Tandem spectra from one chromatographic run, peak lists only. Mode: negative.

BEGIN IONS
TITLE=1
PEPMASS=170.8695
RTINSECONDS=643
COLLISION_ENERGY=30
126.8795 100
END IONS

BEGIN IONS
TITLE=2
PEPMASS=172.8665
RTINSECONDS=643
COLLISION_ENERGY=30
128.8765 100
END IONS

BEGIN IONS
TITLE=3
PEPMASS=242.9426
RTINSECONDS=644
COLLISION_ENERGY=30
174.9548 100
146.9596 68
194.2111 3
52.9327 3
END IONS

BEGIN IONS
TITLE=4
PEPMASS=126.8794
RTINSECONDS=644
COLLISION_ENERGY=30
126.8795 100
113.9547 4
76.0189 3
67.0528 3
END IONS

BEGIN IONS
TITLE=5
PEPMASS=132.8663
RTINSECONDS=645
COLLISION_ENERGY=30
132.8663 100
120.6281 2
55.4396 1
60.8269 1
116.0327 1
END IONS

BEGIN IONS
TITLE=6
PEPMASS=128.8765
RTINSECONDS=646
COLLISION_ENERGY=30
128.8766 100
99.4815 6
79.4202 5
END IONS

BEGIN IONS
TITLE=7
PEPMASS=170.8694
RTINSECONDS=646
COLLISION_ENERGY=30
126.8795 100
END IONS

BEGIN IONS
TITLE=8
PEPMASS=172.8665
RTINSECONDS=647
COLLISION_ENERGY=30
128.8765 100
END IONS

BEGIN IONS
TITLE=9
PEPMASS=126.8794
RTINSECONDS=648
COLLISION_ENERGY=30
126.8795 100
101.9962 4
63.9230 4
END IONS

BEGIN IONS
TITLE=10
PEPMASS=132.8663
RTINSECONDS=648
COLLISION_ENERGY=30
132.8663 100
86.2151 2
69.2123 2
END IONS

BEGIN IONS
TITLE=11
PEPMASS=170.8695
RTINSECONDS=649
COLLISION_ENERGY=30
126.8795 100
END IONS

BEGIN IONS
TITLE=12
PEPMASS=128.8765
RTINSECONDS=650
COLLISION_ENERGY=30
128.8764 100
112.7392 6
87.1384 6
91.1956 5
100.4847 5
64.2130 5
75.4576 5
113.0474 5
99.6622 5
END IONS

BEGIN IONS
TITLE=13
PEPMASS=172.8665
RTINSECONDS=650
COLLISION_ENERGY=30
128.8765 100
END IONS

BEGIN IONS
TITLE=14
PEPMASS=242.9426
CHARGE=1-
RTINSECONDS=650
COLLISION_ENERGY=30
174.9547 100
146.9595 65
118.9641 3
65.9219 2
END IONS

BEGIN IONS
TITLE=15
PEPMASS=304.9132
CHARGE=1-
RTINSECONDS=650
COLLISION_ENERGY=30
174.9547 100
146.9596 49
END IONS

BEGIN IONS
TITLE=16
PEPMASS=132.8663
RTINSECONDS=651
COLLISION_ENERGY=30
132.8663 100
112.7872 1
52.9137 1
103.4151 1
76.3197 1
73.4693 1
END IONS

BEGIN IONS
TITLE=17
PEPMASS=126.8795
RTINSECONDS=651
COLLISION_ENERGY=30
126.8795 100
125.8716 8
END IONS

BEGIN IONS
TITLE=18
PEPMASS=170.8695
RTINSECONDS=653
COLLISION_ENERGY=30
126.8795 100
END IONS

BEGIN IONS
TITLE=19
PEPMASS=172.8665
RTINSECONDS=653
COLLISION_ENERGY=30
128.8765 100
END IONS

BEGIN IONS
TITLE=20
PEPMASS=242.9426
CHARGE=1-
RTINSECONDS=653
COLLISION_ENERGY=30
174.9547 100
146.9598 72
52.9954 3
118.9652 3
76.0015 3
202.1819 3
69.0021 3
END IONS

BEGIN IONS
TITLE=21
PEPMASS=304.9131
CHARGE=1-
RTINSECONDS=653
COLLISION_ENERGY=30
174.9547 100
146.9596 45
199.2232 4
304.9131 2
END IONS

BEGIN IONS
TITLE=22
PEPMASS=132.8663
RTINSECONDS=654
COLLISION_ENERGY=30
132.8663 100
94.9077 2
93.4372 2
123.0627 1
62.7045 1
75.6414 1
END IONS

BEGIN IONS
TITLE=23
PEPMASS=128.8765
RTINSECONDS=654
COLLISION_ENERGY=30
128.8764 100
84.9833 10
END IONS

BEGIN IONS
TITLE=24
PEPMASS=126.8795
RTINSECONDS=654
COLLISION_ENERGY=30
126.8797 100
50.2551 4
END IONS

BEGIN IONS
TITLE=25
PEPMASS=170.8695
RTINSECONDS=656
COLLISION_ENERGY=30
126.8795 100
END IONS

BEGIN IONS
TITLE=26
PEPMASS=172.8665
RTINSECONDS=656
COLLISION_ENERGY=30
128.8765 100
END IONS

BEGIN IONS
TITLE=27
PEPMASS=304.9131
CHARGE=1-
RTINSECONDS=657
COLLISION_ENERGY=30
174.9547 100
146.9597 44
199.2158 4
304.9117 2
END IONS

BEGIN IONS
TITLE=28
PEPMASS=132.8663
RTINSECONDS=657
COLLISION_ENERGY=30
132.8662 100
67.4166 1
90.2198 1
END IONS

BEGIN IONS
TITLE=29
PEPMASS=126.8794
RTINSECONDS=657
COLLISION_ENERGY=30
126.8797 100
70.7057 5
67.5111 5
59.4149 5
END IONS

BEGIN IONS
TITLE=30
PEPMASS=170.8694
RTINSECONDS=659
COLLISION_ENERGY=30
126.8795 100
END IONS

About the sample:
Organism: Homo sapiens
Instrument: Thermo Q Exactive Plus Orbitrap
Study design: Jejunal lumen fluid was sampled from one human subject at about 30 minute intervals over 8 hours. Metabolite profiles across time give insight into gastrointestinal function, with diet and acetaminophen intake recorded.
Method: HILIC, negative mode
Time: time point 20
Material: jejunum lumen supernatant
Sample: factor: Time point 20
Study: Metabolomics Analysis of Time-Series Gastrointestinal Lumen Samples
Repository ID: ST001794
